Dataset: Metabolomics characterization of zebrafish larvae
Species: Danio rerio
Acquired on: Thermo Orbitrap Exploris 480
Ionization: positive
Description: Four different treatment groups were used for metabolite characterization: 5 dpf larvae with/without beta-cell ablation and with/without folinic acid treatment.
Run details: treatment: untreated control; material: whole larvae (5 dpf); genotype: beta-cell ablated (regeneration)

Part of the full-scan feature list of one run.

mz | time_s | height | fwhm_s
261.156 | 491 | 1.4e5 | 7
446.187 | 491 | 1.1e5 | 7
148.133 | 491 | 2.3e5 | 14
104.110 | 492 | 3.7e5 | 10
104.113 | 492 | 1.6e5 | 9
278.994 | 492 | 1.5e5 | 7
246.108 | 493 | 7.5e5 | 6
116.107 | 493 | 6.7e5 | 13
237.090 | 493 | 1.6e5 | 7
245.105 | 493 | 1.4e5 | 7
105.104 | 493 | 1.0e5 | 5
124.087 | 493 | 7.1e5 | 4
239.150 | 493 | 6.1e5 | 8
110.071 | 493 | 5.6e5 | 16
269.093 | 493 | 3.8e5 | 6
249.107 | 493 | 1.6e5 | 7
198.114 | 493 | 1.6e5 | 6
245.057 | 494 | 7.2e5 | 8
222.102 | 494 | 5.4e5 | 7
242.642 | 494 | 2.5e5 | 6
261.031 | 494 | 1.2e5 | 8
199.123 | 494 | 1.2e5 | 6
182.110 | 494 | 1.1e5 | 6
135.088 | 494 | 9.3e4 | 8
267.039 | 494 | 8.6e4 | 11
238.076 | 494 | 8.6e4 | 6
276.167 | 494 | 8.5e4 | 7
182.097 | 494 | 8.2e4 | 6
368.064 | 495 | 8.6e4 | 7
484.277 | 495 | 8.2e4 | 6
81.045 | 496 | 4.7e5 | 14
248.160 | 496 | 9.6e4 | 6
114.066 | 497 | 5.9e5 | 11
261.200 | 497 | 8.8e4 | 16
175.119 | 497 | 8.5e4 | 36
90.091 | 498 | 3.7e5 | 9
290.210 | 498 | 1.0e5 | 6
279.157 | 498 | 8.2e4 | 17
120.102 | 500 | 5.0e5 | 3
262.151 | 500 | 6.1e5 | 6
428.262 | 500 | 2.5e5 | 6
178.059 | 501 | 2.6e5 | 60
234.145 | 501 | 2.1e5 | 6
103.087 | 501 | 1.8e5 | 8
401.106 | 501 | 1.3e5 | 7
708.337 | 501 | 1.3e5 | 5
156.070 | 501 | 1.1e5 | 3
85.076 | 503 | 6.5e5 | 29
74.060 | 503 | 2.0e5 | 29
129.102 | 503 | 1.2e5 | 7
275.172 | 504 | 1.1e5 | 5
81.045 | 506 | 4.1e5 | 4
246.181 | 506 | 2.2e5 | 12
177.135 | 506 | 1.2e5 | 17
176.164 | 508 | 1.1e5 | 10
134.117 | 508 | 1.0e5 | 14
276.167 | 510 | 4.9e5 | 6
142.948 | 511 | 8.4e4 | 42
81.045 | 512 | 3.8e5 | 12
246.156 | 514 | 4.8e5 | 7
87.092 | 514 | 2.1e5 | 7
242.208 | 514 | 3.4e5 | 9
164.128 | 516 | 3.1e5 | 10
114.066 | 516 | 6.5e5 | 9
262.151 | 518 | 2.3e5 | 6
248.161 | 518 | 2.3e5 | 7
272.172 | 518 | 7.8e4 | 9
232.140 | 519 | 2.2e5 | 6
289.162 | 521 | 1.6e5 | 6
218.150 | 522 | 1.4e5 | 7
275.172 | 522 | 8.8e4 | 7
81.045 | 522 | 3.7e5 | 10
77.091 | 522 | 1.2e5 | 12
121.109 | 523 | 7.2e5 | 10
137.125 | 523 | 2.4e5 | 10
87.092 | 523 | 2.1e5 | 13
138.135 | 523 | 1.8e5 | 10
104.992 | 523 | 1.6e5 | 32
161.114 | 524 | 2.0e5 | 9
234.145 | 524 | 1.2e5 | 7
244.166 | 526 | 2.2e5 | 16
117.102 | 528 | 4.8e5 | 11
100.076 | 528 | 2.3e5 | 12
114.066 | 529 | 5.8e5 | 4
130.097 | 531 | 1.5e5 | 30
128.118 | 531 | 1.0e5 | 13
103.087 | 532 | 2.1e5 | 15
119.081 | 532 | 1.1e5 | 21
160.108 | 533 | 8.7e4 | 7
106.086 | 534 | 3.5e5 | 8
194.118 | 534 | 8.8e4 | 46
104.992 | 536 | 1.6e5 | 16
81.045 | 539 | 3.0e5 | 4
114.066 | 539 | 5.8e5 | 12
246.156 | 539 | 3.6e5 | 4
200.197 | 539 | 2.6e5 | 30
218.150 | 539 | 1.9e5 | 5
89.107 | 539 | 8.1e4 | 17
158.922 | 540 | 8.8e4 | 6
192.123 | 541 | 1.7e5 | 10
